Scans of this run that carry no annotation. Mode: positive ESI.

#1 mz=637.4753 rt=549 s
158.937:65; 158.962:332; 162.054:127; 190.914:64; 200.956:97; 216.924:108; 226.952:1000; 264.853:84; 283.257:249; 284.259:107; 301.125:80; 310.312:71; 311.293:312; 326.894:73; 436.899:66; 634.596:70; 635.424:95; 635.512:90

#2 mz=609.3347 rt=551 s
135.003:55; 158.969:86; 200.952:552; 206.879:83; 208.887:69; 216.899:74; 216.923:102; 218.917:140; 226.928:60; 226.950:85; 242.840:51; 251.167:55; 283.260:283; 336.919:82; 607.317:50; 607.465:50; 607.537:85; 609.343:1000

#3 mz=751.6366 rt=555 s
144.005:24; 158.962:41; 190.055:31; 200.951:37; 206.893:35; 216.919:167; 218.915:91; 226.952:177; 256.821:38; 302.014:27; 410.850:26; 748.437:25; 748.587:27; 749.454:26; 749.504:23; 749.566:29; 749.635:46; 751.643:1000

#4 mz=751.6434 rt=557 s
132.986:27; 158.967:56; 200.954:32; 206.895:29; 216.923:157; 218.925:47; 226.950:159; 242.932:24; 264.855:29; 276.881:24; 342.855:26; 344.876:31; 352.900:41; 410.872:25; 420.884:34; 536.849:21; 749.629:54; 751.644:1000

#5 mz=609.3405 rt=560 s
147.109:47; 158.965:113; 164.917:50; 198.861:47; 200.951:554; 208.898:62; 216.925:220; 218.912:171; 226.951:86; 278.905:50; 283.238:111; 283.264:170; 373.224:53; 606.557:48; 607.323:41; 607.475:57; 607.594:45; 609.341:1000

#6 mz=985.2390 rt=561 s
158.957:81; 167.057:113; 207.032:94; 216.925:249; 218.918:89; 226.949:195; 239.096:284; 270.969:81; 299.066:172; 355.069:181; 356.066:81; 359.021:121; 361.029:96; 400.827:79; 430.087:80; 431.088:84; 714.795:83; 985.240:1000

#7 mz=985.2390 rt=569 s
135.000:74; 167.056:142; 216.923:235; 218.917:90; 226.952:229; 239.095:195; 297.102:61; 299.053:161; 300.058:136; 301.051:115; 355.074:83; 356.075:66; 357.049:99; 359.029:109; 360.027:80; 361.017:61; 430.092:77; 985.240:1000

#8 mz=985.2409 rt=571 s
167.057:141; 216.921:129; 225.047:141; 226.950:94; 239.099:295; 240.090:144; 299.061:359; 300.065:92; 301.058:138; 355.075:193; 356.078:176; 357.065:210; 359.024:168; 360.030:94; 361.030:96; 429.094:115; 431.096:120; 985.245:1000

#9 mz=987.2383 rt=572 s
203.050:62; 216.919:54; 226.950:64; 240.101:63; 241.095:76; 299.065:94; 301.065:62; 302.051:59; 357.066:71; 359.035:87; 360.025:62; 361.029:94; 415.015:65; 431.089:59; 985.036:59; 985.085:83; 985.234:1000; 987.244:948

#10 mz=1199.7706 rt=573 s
226.942:88; 301.158:39; 301.903:33; 656.708:33; 682.741:32; 729.301:36; 1197.772:42; 1199.783:1000

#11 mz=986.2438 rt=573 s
216.926:77; 225.039:49; 226.046:53; 226.948:97; 239.061:63; 239.098:153; 241.099:50; 299.017:50; 299.065:83; 300.051:49; 355.075:66; 356.076:46; 360.003:41; 360.034:56; 361.029:53; 430.075:64; 431.086:64; 986.243:1000

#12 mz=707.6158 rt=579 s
158.964:44; 174.109:14; 176.044:15; 176.073:18; 216.877:16; 216.924:46; 218.917:17; 226.949:105; 242.912:14; 243.943:20; 270.961:13; 287.980:13; 302.930:14; 312.026:16; 312.822:13; 464.924:15; 705.516:20; 707.615:1000

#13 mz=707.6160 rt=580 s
158.961:24; 197.133:11; 200.952:19; 209.175:11; 216.920:68; 218.915:16; 226.924:19; 226.953:60; 243.938:23; 244.980:12; 254.944:10; 256.962:10; 260.938:11; 311.994:11; 335.257:12; 705.250:15; 705.524:13; 707.616:1000

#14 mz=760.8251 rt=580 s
158.963:287; 162.053:57; 176.067:120; 184.077:75; 200.949:91; 206.893:68; 208.870:61; 216.922:838; 218.916:241; 226.952:1000; 284.908:78; 286.903:64; 294.944:121; 352.896:196; 353.895:71; 362.928:76; 420.881:108; 490.870:62

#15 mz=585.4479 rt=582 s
167.011:38; 177.068:53; 184.892:41; 200.955:77; 226.942:50; 243.934:76; 254.829:42; 283.211:46; 283.254:44; 529.316:41; 529.384:49; 549.620:40; 558.011:48; 585.445:1000

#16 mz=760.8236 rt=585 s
158.963:291; 184.075:87; 200.947:39; 206.893:57; 216.921:781; 218.916:315; 226.950:1000; 230.081:39; 284.905:55; 294.935:41; 352.894:114; 354.867:59; 354.907:53; 420.873:156; 422.842:51; 422.887:52; 430.911:43; 758.578:49

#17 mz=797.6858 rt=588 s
158.957:42; 162.050:41; 200.950:106; 206.891:40; 216.921:233; 218.909:46; 226.940:83; 226.957:102; 260.943:76; 270.976:125; 342.867:42; 352.897:42; 430.919:46; 794.556:48; 794.600:44; 795.596:50; 795.660:93; 797.684:1000

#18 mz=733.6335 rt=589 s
158.962:51; 200.952:151; 206.887:79; 208.891:40; 216.922:336; 218.920:72; 226.951:187; 248.893:45; 270.980:96; 336.997:42; 337.043:40; 342.858:49; 352.896:48; 580.466:55; 698.604:44; 714.090:44; 731.539:43; 733.631:1000

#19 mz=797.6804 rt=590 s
158.966:40; 200.958:70; 206.891:48; 216.887:71; 216.923:257; 218.887:36; 218.923:70; 226.951:140; 254.944:44; 260.942:43; 270.978:98; 322.960:42; 336.938:41; 373.167:40; 659.502:48; 795.630:47; 795.684:43; 797.679:1000

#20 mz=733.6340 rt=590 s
134.995:106; 158.959:56; 172.968:39; 200.951:158; 206.049:36; 206.899:53; 216.915:147; 218.925:67; 226.948:169; 264.840:51; 266.850:70; 284.912:41; 308.975:35; 312.977:36; 385.165:36; 400.815:45; 444.939:41; 733.632:1000

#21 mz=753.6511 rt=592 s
158.966:104; 206.896:38; 216.922:427; 218.918:130; 226.952:414; 227.952:45; 284.900:45; 342.864:49; 344.859:46; 352.885:50; 362.927:50; 410.831:44; 559.499:36; 750.521:43; 751.442:57; 751.495:36; 751.643:784; 753.660:1000

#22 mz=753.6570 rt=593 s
158.961:46; 216.925:244; 218.918:104; 226.951:178; 342.874:38; 352.904:52; 412.862:37; 495.265:84; 551.302:49; 551.332:52; 607.388:82; 685.299:57; 685.431:1000; 686.309:43; 686.436:411; 687.437:156; 751.640:465; 753.654:995

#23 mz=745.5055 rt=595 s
184.071:58; 200.947:221; 216.914:203; 218.925:78; 226.947:108; 270.978:65; 336.919:98; 336.948:81; 495.255:96; 551.327:168; 607.379:97; 663.426:70; 685.215:73; 685.325:65; 685.435:1000; 686.425:318; 687.405:82; 687.440:75

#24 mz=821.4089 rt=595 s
114.128:50; 157.085:112; 158.100:51; 160.128:77; 200.936:80; 208.888:90; 216.920:409; 226.949:387; 286.903:65; 294.935:62; 352.889:96; 420.884:61; 581.465:50; 685.279:56; 685.436:1000; 686.435:523; 687.290:57; 687.442:152

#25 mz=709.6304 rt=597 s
158.959:37; 176.068:20; 190.969:18; 216.925:81; 226.951:64; 241.053:26; 244.050:24; 255.232:19; 329.244:19; 343.225:20; 495.257:47; 496.278:27; 551.286:30; 551.320:24; 665.436:23; 707.583:38; 707.629:61; 709.634:1000

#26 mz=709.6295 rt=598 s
135.001:28; 158.965:32; 176.060:30; 200.949:37; 208.891:21; 216.921:69; 226.953:119; 270.984:35; 312.038:36; 401.233:23; 495.271:28; 551.315:40; 642.537:25; 707.503:22; 707.547:24; 707.601:36; 707.642:31; 709.633:1000

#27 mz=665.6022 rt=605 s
158.965:58; 190.921:25; 200.948:51; 218.910:24; 226.947:59; 270.969:23; 311.289:96; 663.361:24; 663.465:80; 663.590:1000; 665.603:776

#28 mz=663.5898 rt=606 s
158.911:11; 158.964:24; 175.034:13; 190.047:11; 200.939:18; 200.957:20; 226.950:40; 252.952:21; 254.988:13; 255.188:11; 309.268:11; 310.281:12; 311.288:71; 312.291:17; 324.944:11; 599.436:13; 661.483:31; 663.589:1000

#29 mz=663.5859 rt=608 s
120.987:10; 158.960:10; 200.955:38; 216.900:17; 216.926:15; 226.953:17; 239.126:10; 311.293:86; 312.044:11; 312.293:12; 326.887:9; 337.697:9; 362.917:13; 388.946:11; 459.030:11; 661.510:23; 661.560:15; 663.586:1000

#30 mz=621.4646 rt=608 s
125.985:63; 158.961:164; 175.033:82; 198.866:68; 216.868:110; 216.921:784; 226.952:1000; 264.260:80; 284.898:76; 294.940:170; 307.200:76; 352.893:119; 359.223:68; 477.982:99; 539.997:198; 558.013:124; 619.464:60; 619.519:87

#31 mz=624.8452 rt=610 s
158.962:371; 216.921:606; 218.917:160; 226.953:640; 331.946:84; 352.896:86; 393.967:83; 455.997:78; 477.987:113; 540.012:115; 558.007:70; 621.566:151; 621.911:82; 622.026:1000; 622.494:62; 622.575:215; 622.970:100; 623.032:176

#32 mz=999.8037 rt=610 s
158.967:58; 216.924:54; 226.947:109; 294.944:49; 311.969:26; 312.984:26; 316.879:25; 352.904:59; 362.921:49; 522.868:28; 529.994:26; 999.800:1000

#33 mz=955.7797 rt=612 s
158.965:39; 216.927:81; 218.911:33; 226.948:184; 294.928:36; 336.930:29; 342.877:42; 352.903:37; 362.922:35; 410.843:38; 412.859:42; 420.879:49; 422.861:36; 430.919:72; 480.247:29; 480.842:34; 953.790:39; 955.775:1000

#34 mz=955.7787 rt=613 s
158.955:40; 216.922:131; 218.920:57; 226.952:181; 276.950:31; 284.912:22; 352.893:52; 362.927:27; 408.953:20; 410.850:26; 420.877:40; 422.884:42; 474.967:28; 479.224:26; 481.243:19; 682.766:22; 953.743:43; 955.777:1000

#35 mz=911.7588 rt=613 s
158.966:36; 200.950:16; 216.923:51; 219.980:13; 226.953:76; 298.025:13; 300.967:12; 371.017:13; 430.920:15; 436.235:15; 505.975:15; 524.928:13; 720.523:13; 720.592:13; 841.664:12; 909.674:47; 909.752:25; 911.756:1000

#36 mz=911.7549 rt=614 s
135.001:9; 158.965:12; 176.065:11; 200.945:13; 216.921:38; 226.945:72; 227.945:10; 270.975:12; 312.044:9; 352.909:11; 362.926:14; 379.872:9; 420.897:11; 430.851:9; 435.216:33; 854.618:12; 909.718:20; 911.755:1000

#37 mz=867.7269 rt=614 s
158.966:32; 200.953:15; 218.919:15; 226.951:88; 256.925:16; 260.950:19; 270.984:15; 336.954:14; 352.896:20; 379.920:14; 391.179:27; 440.936:14; 513.443:13; 597.486:15; 669.674:14; 865.626:30; 865.712:53; 867.725:1000

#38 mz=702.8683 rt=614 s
158.967:289; 176.070:35; 216.917:35; 218.919:23; 226.951:1000; 227.961:23; 228.957:38; 294.940:57; 298.023:26; 362.931:106; 363.914:29; 430.914:29

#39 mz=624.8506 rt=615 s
149.022:59; 158.965:319; 206.883:55; 216.920:605; 218.921:276; 226.951:824; 352.886:59; 413.976:91; 475.987:89; 477.998:77; 540.004:219; 541.016:71; 621.516:105; 621.578:291; 621.930:55; 622.030:1000; 622.586:239; 623.036:224

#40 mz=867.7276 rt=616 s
158.968:21; 200.957:18; 216.912:18; 226.953:19; 256.942:10; 268.951:8; 270.976:10; 309.997:8; 336.900:8; 391.146:11; 391.197:17; 392.052:9; 430.920:8; 462.887:8; 543.388:8; 865.615:14; 865.710:27; 867.727:1000

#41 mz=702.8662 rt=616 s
134.999:31; 158.963:303; 161.014:24; 216.916:27; 226.951:1000; 227.960:37; 228.946:25; 294.922:50; 362.930:120; 430.923:23

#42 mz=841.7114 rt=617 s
158.927:25; 158.963:145; 176.063:23; 177.055:24; 216.922:52; 226.951:664; 227.947:34; 228.954:22; 294.940:75; 312.905:36; 362.926:155; 364.935:23; 430.876:33; 430.916:86; 431.920:24; 569.405:24; 839.674:36; 841.712:1000

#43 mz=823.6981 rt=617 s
158.962:36; 176.071:13; 216.923:41; 218.905:20; 218.921:22; 226.952:64; 268.957:15; 270.977:12; 276.948:13; 305.152:14; 347.166:29; 354.894:16; 562.908:12; 686.453:12; 762.594:12; 821.659:41; 821.706:65; 823.697:1000

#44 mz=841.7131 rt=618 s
158.966:50; 195.108:23; 226.951:555; 227.959:67; 268.956:23; 268.976:21; 294.941:81; 318.980:21; 362.928:155; 364.916:34; 430.889:95; 431.919:35; 838.662:29; 841.714:1000

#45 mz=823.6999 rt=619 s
158.955:8; 175.039:9; 177.117:6; 200.960:7; 208.900:7; 216.929:19; 218.926:12; 226.951:39; 298.030:8; 336.927:8; 347.171:32; 348.157:6; 420.895:8; 430.908:6; 687.593:6; 821.528:7; 821.676:32; 823.701:1000

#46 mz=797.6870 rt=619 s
135.007:16; 180.075:15; 216.933:15; 218.863:15; 218.921:33; 226.939:57; 420.891:20; 459.269:14; 604.906:15; 607.370:19; 764.711:15; 795.547:18; 797.686:1000

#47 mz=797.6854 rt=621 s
134.997:16; 176.059:15; 200.950:19; 202.987:14; 216.931:25; 218.912:23; 226.954:73; 270.968:14; 339.286:16; 456.902:16; 458.249:13; 794.701:17; 795.521:27; 795.609:25; 797.681:1000

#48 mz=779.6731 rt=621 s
158.964:14; 159.013:10; 176.065:10; 216.923:22; 226.954:51; 261.130:9; 270.976:10; 303.136:48; 304.147:16; 312.038:12; 362.930:13; 370.988:9; 645.448:12; 777.471:12; 777.527:12; 777.595:30; 777.650:61; 779.673:1000

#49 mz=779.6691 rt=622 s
158.960:13; 158.982:5; 174.932:7; 216.925:10; 226.950:34; 239.094:5; 243.935:6; 303.070:7; 303.138:45; 304.150:7; 312.015:6; 352.899:10; 362.921:6; 437.185:6; 777.567:11; 777.646:31; 779.670:1000

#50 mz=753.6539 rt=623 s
135.002:18; 158.952:18; 161.019:16; 200.953:18; 216.920:64; 226.947:68; 270.960:11; 294.937:16; 345.167:13; 352.869:16; 352.899:11; 415.013:17; 419.197:12; 490.312:12; 618.444:13; 685.448:15; 750.625:12; 753.656:1000

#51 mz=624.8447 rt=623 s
158.937:84; 158.962:292; 176.065:58; 216.923:459; 218.915:191; 226.948:769; 289.947:59; 294.941:63; 415.975:69; 455.993:65; 477.960:72; 540.008:212; 557.982:96; 621.552:75; 621.877:62; 622.027:1000; 622.579:69; 623.018:325

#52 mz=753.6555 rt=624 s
135.000:17; 158.960:20; 162.047:10; 206.899:10; 216.922:62; 218.916:11; 226.946:37; 265.037:12; 276.919:10; 277.101:10; 319.220:11; 343.221:13; 396.898:12; 420.878:21; 482.904:12; 495.904:10; 751.542:16; 753.660:1000

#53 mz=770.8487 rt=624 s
158.965:265; 159.009:26; 176.068:25; 177.115:32; 190.962:29; 216.919:53; 226.949:1000; 227.948:102; 283.177:39; 294.939:115; 296.992:32; 298.006:25; 362.922:167; 421.880:24; 430.914:107; 432.961:24; 498.906:33; 584.003:29

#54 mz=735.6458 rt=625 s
134.986:21; 158.965:31; 200.950:62; 217.103:64; 218.916:17; 226.952:113; 256.938:14; 259.111:63; 259.969:14; 260.128:16; 270.967:21; 330.936:15; 362.918:21; 733.444:20; 733.495:16; 733.539:42; 733.636:85; 735.640:1000

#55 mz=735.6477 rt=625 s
135.004:28; 158.969:16; 200.954:18; 216.922:26; 217.097:12; 226.946:71; 259.113:103; 260.121:16; 260.954:10; 270.974:27; 272.982:11; 294.936:13; 691.521:15; 733.442:10; 733.477:10; 733.561:36; 733.632:68; 735.651:1000

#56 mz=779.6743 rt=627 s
158.971:5; 200.959:5; 216.923:7; 226.952:20; 303.143:43; 643.529:5; 777.516:5; 777.668:6; 779.675:1000

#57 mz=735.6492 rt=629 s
158.967:8; 226.952:16; 259.075:12; 259.114:50; 260.113:9; 270.980:6; 691.504:5; 733.551:13; 733.596:15; 735.647:1000

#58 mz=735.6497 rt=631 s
158.965:8; 200.957:6; 226.951:11; 259.116:66; 270.980:5; 733.588:6; 733.637:7; 735.648:1000

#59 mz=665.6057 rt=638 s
120.991:16; 132.985:23; 158.963:32; 200.950:39; 216.920:20; 226.953:36; 227.946:22; 270.965:18; 283.100:20; 283.262:33; 311.201:18; 311.229:23; 311.293:237; 312.303:21; 397.338:15; 663.454:35; 663.585:89; 665.603:1000

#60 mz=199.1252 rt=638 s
96.936:60; 97.074:88; 121.064:54; 123.033:57; 153.051:77; 153.085:56; 154.060:79; 169.046:66; 169.078:250; 173.037:59; 174.037:85; 181.074:90; 181.114:1000; 182.118:147; 183.120:66; 197.151:48

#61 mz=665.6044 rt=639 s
158.955:25; 191.070:27; 200.951:17; 216.909:18; 226.951:98; 256.954:35; 267.106:16; 283.260:17; 294.937:26; 309.283:25; 311.199:17; 311.291:210; 312.299:36; 397.328:17; 423.314:17; 663.398:16; 663.580:47; 665.600:1000

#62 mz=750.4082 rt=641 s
158.967:27; 216.917:36; 226.949:58; 270.975:30; 693.346:31; 709.216:38; 709.379:1000; 710.386:473; 711.380:476; 712.382:143; 713.378:32

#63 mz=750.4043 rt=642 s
158.965:58; 216.920:54; 218.921:21; 226.955:55; 270.973:34; 693.343:23; 694.358:26; 709.378:1000; 710.377:411; 711.203:33; 711.378:566; 712.336:82; 712.380:152; 713.340:32; 713.392:30

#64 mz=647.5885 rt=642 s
156.994:37; 158.962:46; 171.062:42; 175.038:19; 176.057:24; 184.985:19; 194.037:16; 226.930:30; 226.953:28; 242.012:19; 264.265:38; 450.180:16; 645.492:59; 645.572:28; 647.590:1000

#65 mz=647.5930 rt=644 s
158.961:17; 171.062:70; 172.043:11; 175.035:17; 226.959:20; 241.064:11; 254.137:9; 263.082:10; 264.240:13; 310.104:9; 396.190:10; 397.019:9; 515.013:10; 644.466:11; 645.402:11; 645.471:26; 645.551:16; 647.592:1000

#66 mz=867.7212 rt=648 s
134.092:25; 158.952:36; 175.036:26; 184.979:28; 200.954:30; 226.909:26; 226.950:174; 227.953:41; 270.971:32; 295.932:25; 332.956:30; 420.886:40; 430.910:61; 462.866:25; 667.558:26; 733.379:27; 734.575:34; 867.727:1000

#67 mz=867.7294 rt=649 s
132.990:31; 158.966:39; 218.910:30; 226.949:234; 260.957:29; 265.974:30; 270.970:41; 294.936:30; 336.925:36; 362.896:46; 404.922:37; 865.552:30; 867.733:1000

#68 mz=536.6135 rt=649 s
264.268:35; 266.983:33; 270.960:34; 284.307:46; 294.287:43; 298.334:66; 321.120:37; 534.391:63; 534.461:258; 534.600:63; 536.610:1000

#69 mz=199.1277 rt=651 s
123.038:100; 153.050:66; 156.080:70; 169.046:73; 169.082:292; 170.054:57; 170.078:183; 181.116:1000; 182.117:182; 197.085:56

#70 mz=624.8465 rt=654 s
125.997:54; 135.002:53; 158.967:261; 216.924:299; 218.926:197; 226.951:645; 286.021:51; 286.975:51; 288.077:52; 352.888:72; 362.931:53; 415.967:76; 475.993:65; 477.991:103; 540.023:110; 557.991:51; 622.027:1000; 623.030:237

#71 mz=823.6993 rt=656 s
200.953:40; 205.055:36; 218.918:39; 226.949:150; 243.932:35; 277.907:44; 377.922:36; 413.119:36; 421.872:44; 686.513:38; 687.481:34; 689.606:36; 692.590:44; 823.706:1000

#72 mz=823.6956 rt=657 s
158.966:104; 176.071:36; 226.948:118; 235.097:27; 280.973:24; 311.007:23; 311.291:23; 397.069:26; 419.867:23; 430.887:25; 685.366:23; 689.646:34; 819.402:24; 820.916:25; 821.467:43; 821.535:39; 821.585:23; 823.695:1000

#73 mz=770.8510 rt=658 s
158.964:190; 205.005:20; 226.951:1000; 233.074:33; 294.867:26; 294.938:52; 362.922:155; 363.924:48; 430.833:23; 430.910:92; 631.451:29; 632.471:39; 767.651:34; 768.679:21

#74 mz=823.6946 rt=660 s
174.959:28; 216.925:24; 218.915:16; 226.949:93; 270.917:13; 270.977:28; 280.988:16; 282.947:17; 312.292:18; 350.040:18; 427.160:14; 488.135:16; 687.442:16; 689.605:16; 692.625:16; 821.596:24; 823.695:1000

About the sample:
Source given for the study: animalia
MS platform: maXis
Preparation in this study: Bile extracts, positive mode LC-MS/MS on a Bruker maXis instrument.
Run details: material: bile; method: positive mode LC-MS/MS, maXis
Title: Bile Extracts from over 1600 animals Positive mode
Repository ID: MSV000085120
